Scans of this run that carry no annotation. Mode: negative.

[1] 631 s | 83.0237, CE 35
<pre>
60.0079 <6>
66.9582 <13>
83.0238 <999>
</pre>

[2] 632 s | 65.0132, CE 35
<pre>
57.1603 <11>
65.0133 <999>
</pre>

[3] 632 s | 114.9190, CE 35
<pre>
69.9734 <13>
69.9757 <13>
69.9820 <15>
71.0126 <26>
71.0488 <12>
72.9637 <11>
73.0582 <15>
79.9673 <12>
114.9192 <999>
</pre>

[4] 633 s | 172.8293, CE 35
<pre>
78.9175 <211>
111.0439 <68>
111.0803 <227>
112.9220 <180>
114.9190 <173>
132.0555 <69>
136.8617 <117>
138.8587 <58>
154.9464 <309>
172.8298 <999>
</pre>

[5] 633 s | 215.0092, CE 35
<pre>
65.9570 <58>
66.9648 <130>
93.0527 <20>
144.0001 <31>
144.0080 <63>
147.0998 <47>
149.1155 <74>
188.8791 <567>
189.8798 <39>
215.0094 <999>
</pre>

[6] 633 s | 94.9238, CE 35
<pre>
76.9688 <999>
94.9238 <93>
</pre>

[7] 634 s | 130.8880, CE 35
<pre>
130.8881 <999>
</pre>

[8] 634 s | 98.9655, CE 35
<pre>
57.0371 <868>
60.9919 <999>
64.9748 <799>
</pre>

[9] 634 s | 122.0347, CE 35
<pre>
57.0584 <164>
61.9871 <316>
63.0131 <153>
73.0488 <155>
79.0289 <444>
82.0160 <240>
94.0286 <193>
119.1213 <151>
122.0348 <999>
</pre>

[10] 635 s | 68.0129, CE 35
<pre>
50.0024 <390>
53.6473 <17>
58.3204 <16>
62.4918 <16>
68.0129 <999>
</pre>

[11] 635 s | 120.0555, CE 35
<pre>
54.9775 <32>
61.9871 <250>
65.0133 <67>
65.9379 <35>
120.0556 <999>
</pre>

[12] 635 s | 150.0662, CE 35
<pre>
65.0132 <214>
67.0290 <930>
81.0445 <368>
91.0288 <288>
92.9268 <999>
92.9587 <802>
108.0555 <678>
109.0393 <423>
123.0190 <242>
150.0661 <684>
</pre>

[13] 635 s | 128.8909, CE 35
<pre>
128.8910 <999>
</pre>

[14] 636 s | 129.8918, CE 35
<pre>
65.0133 <6>
129.8919 <999>
</pre>

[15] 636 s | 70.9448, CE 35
<pre>
53.5058 <55>
63.9294 <74>
63.9481 <59>
65.0824 <74>
66.5687 <71>
66.5853 <71>
70.9448 <999>
</pre>

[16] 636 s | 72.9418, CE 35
<pre>
61.9353 <49>
64.0801 <43>
66.5358 <48>
72.9419 <999>
</pre>

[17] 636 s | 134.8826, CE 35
<pre>
59.0125 <7>
72.9918 <10>
75.0075 <127>
89.0230 <9>
99.9245 <32>
134.8825 <999>
</pre>

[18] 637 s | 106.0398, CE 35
<pre>
59.9953 <24>
64.0180 <109>
65.0133 <151>
66.0139 <5>
106.0399 <999>
</pre>

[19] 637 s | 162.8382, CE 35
<pre>
82.0398 <10>
121.0508 <35>
136.0506 <10>
162.8381 <999>
</pre>

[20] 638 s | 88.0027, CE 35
<pre>
52.5264 <104>
63.8546 <130>
69.2436 <95>
75.7051 <113>
88.0027 <999>
</pre>

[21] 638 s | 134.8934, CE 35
<pre>
59.0126 <9>
71.0126 <5>
72.9918 <14>
75.0075 <127>
89.0231 <11>
99.9245 <30>
134.8934 <999>
</pre>

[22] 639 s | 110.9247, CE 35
<pre>
110.9248 <999>
111.0190 <10>
</pre>

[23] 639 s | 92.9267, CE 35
<pre>
65.0133 <56>
65.9975 <38>
69.9105 <17>
69.9964 <17>
73.0104 <27>
73.0640 <20>
92.9268 <999>
</pre>

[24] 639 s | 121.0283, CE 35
<pre>
65.0133 <221>
65.9974 <203>
75.8967 <148>
76.0381 <306>
86.9446 <139>
93.0332 <375>
97.8731 <166>
100.0561 <160>
121.0282 <999>
</pre>

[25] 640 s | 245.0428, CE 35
<pre>
78.9578 <590>
96.9684 <58>
128.8910 <29>
132.8854 <35>
152.9949 <874>
171.0056 <369>
245.0430 <999>
</pre>

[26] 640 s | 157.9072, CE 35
<pre>
61.9871 <999>
157.9074 <678>
</pre>

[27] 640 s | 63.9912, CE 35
<pre>
63.9612 <6>
63.9913 <999>
64.0180 <6>
</pre>

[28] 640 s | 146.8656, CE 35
<pre>
146.8657 <999>
147.0190 <18>
147.0272 <7>
147.0666 <20>
</pre>

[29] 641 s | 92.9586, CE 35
<pre>
54.9720 <48>
61.0645 <55>
65.0132 <172>
65.9972 <59>
68.0203 <47>
69.9855 <42>
73.0102 <124>
89.8787 <49>
92.9586 <999>
</pre>

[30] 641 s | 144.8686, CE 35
<pre>
65.0132 <8>
76.9429 <5>
82.9367 <5>
83.0490 <22>
101.0595 <20>
103.0502 <8>
118.0400 <60>
144.8687 <999>
</pre>

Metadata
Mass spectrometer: Q Exactive
Treatment: 13C7,15N-labelled homarine
Method: HILIC negative mode DDA
Material: marine particulate matter on filter
Setting: Puget Sound seawater, 8 m depth, summer
Dose: 90 nM
Time: 0 hours
Latitude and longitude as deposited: 48.15 N, 123.01 W
Dataset: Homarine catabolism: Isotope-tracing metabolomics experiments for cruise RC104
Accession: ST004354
